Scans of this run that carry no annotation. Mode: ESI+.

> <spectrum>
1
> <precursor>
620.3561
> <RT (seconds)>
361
mass	abundance
133.092	3.04
307.222	16.63
336.121	100.00
337.123	22.30
417.830	3.13
598.725	3.07
END

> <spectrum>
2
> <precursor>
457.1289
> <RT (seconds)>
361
mass	abundance
105.025	7.32
226.892	9.88
240.070	28.17
258.084	7.96
273.103	8.51
280.057	7.68
282.893	9.06
294.102	13.27
296.105	6.49
316.087	10.06
328.088	17.38
334.025	8.33
334.093	51.22
334.878	7.32
336.116	7.87
344.104	7.14
346.099	15.83
360.076	7.14
364.120	11.71
370.063	16.83
388.066	29.54
392.945	7.59
396.084	6.86
398.088	81.88
413.750	9.79
416.098	100.00
417.050	7.96
417.100	25.71
END

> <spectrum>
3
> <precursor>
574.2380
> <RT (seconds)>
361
mass	abundance
180.992	5.69
233.073	4.96
249.991	7.30
261.131	13.79
308.090	5.40
328.971	5.33
336.121	100.00
337.104	18.32
337.219	7.45
338.108	6.79
365.135	22.71
366.145	4.23
367.136	6.49
370.838	6.42
388.108	4.31
450.146	5.33
456.435	7.30
476.970	6.20
498.011	4.67
536.029	5.91
536.764	4.23
END

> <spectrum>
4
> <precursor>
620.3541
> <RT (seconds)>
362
mass	abundance
142.933	4.81
217.119	3.98
277.179	3.49
288.937	4.43
304.184	3.93
305.130	3.76
305.216	7.46
307.219	5.70
308.110	3.59
336.118	100.00
337.128	23.78
337.198	4.04
338.143	4.70
350.005	3.76
366.767	7.41
376.801	3.87
419.919	4.70
420.926	4.20
439.942	4.09
475.984	4.53
483.287	5.86
498.752	3.76
524.861	4.26
545.983	5.59
546.794	3.70
581.933	5.03
597.562	4.48
608.957	4.87
END

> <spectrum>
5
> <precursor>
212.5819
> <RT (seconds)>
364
mass	abundance
96.027	39.01
98.975	34.11
104.065	32.13
105.032	82.62
107.084	30.18
116.001	29.17
119.032	22.95
134.009	26.22
137.046	23.94
139.025	32.47
149.055	52.78
150.061	40.65
152.988	36.72
175.026	30.49
181.031	20.00
184.109	100.00
188.994	24.91
196.112	46.24
199.044	51.17
END

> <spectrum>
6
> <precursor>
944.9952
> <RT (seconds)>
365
mass	abundance
125.032	25.07
236.143	25.07
239.169	28.91
293.082	29.26
337.113	45.28
354.133	23.69
372.041	42.84
460.770	28.21
472.763	31.35
481.252	19.85
540.904	29.60
649.531	26.81
714.929	28.56
774.562	20.90
778.040	33.09
798.591	26.47
803.618	27.51
827.965	25.42
834.725	22.64
861.922	28.91
876.275	29.26
895.384	21.24
896.949	25.07
944.987	100.00
END

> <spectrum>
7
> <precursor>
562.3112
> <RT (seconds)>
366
mass	abundance
107.091	5.75
190.133	5.30
191.100	4.93
195.024	4.10
226.138	3.66
249.178	9.47
250.185	7.95
270.099	6.12
309.086	4.61
335.197	4.04
336.119	100.00
337.101	69.53
337.155	5.68
338.124	13.45
338.759	3.66
340.773	4.99
359.218	3.92
383.152	3.79
388.859	3.60
402.053	7.95
406.988	5.18
407.873	3.66
425.172	4.61
431.806	5.36
440.241	4.80
442.796	3.92
470.711	4.10
509.286	4.67
END

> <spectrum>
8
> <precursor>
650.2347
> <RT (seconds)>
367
mass	abundance
336.119	100.00
337.103	94.24
338.108	10.28
END

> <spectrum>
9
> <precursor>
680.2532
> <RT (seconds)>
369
mass	abundance
164.919	5.53
177.083	5.84
181.085	5.84
232.904	4.40
335.204	6.22
336.117	43.19
337.104	77.25
338.109	15.33
339.110	7.60
341.408	6.54
365.134	100.00
366.137	41.11
376.908	4.02
377.006	5.40
377.189	3.90
423.837	4.09
442.772	4.46
450.792	4.21
468.743	3.83
482.831	4.09
501.675	3.90
560.978	4.40
564.505	3.77
577.762	5.22
591.028	5.09
605.844	4.71
616.813	5.15
666.621	6.16
END

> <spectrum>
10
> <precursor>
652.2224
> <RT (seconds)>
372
mass	abundance
336.116	24.06
337.105	100.00
338.110	22.11
339.108	6.04
526.977	3.06
END

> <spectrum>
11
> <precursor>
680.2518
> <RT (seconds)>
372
mass	abundance
164.917	3.31
229.084	3.91
233.076	4.11
237.092	3.11
237.751	3.21
336.119	16.85
337.103	33.69
338.105	3.76
339.108	4.16
365.134	100.00
366.077	3.31
366.139	18.31
367.140	6.27
378.823	3.51
448.792	4.66
473.037	4.16
486.030	3.81
558.852	3.01
589.001	3.16
597.727	3.41
614.698	3.21
619.067	6.47
630.660	3.21
635.733	3.41
641.776	3.71
652.422	4.21
END

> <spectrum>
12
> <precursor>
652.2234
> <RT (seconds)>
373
mass	abundance
336.119	15.38
337.058	3.44
337.103	100.00
338.103	15.26
339.113	5.40
END

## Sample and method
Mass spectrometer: maXis
Study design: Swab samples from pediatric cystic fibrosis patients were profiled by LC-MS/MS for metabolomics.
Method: maXis LC-MS/MS
Run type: pooled QC
Dataset: Pediatric CF samples
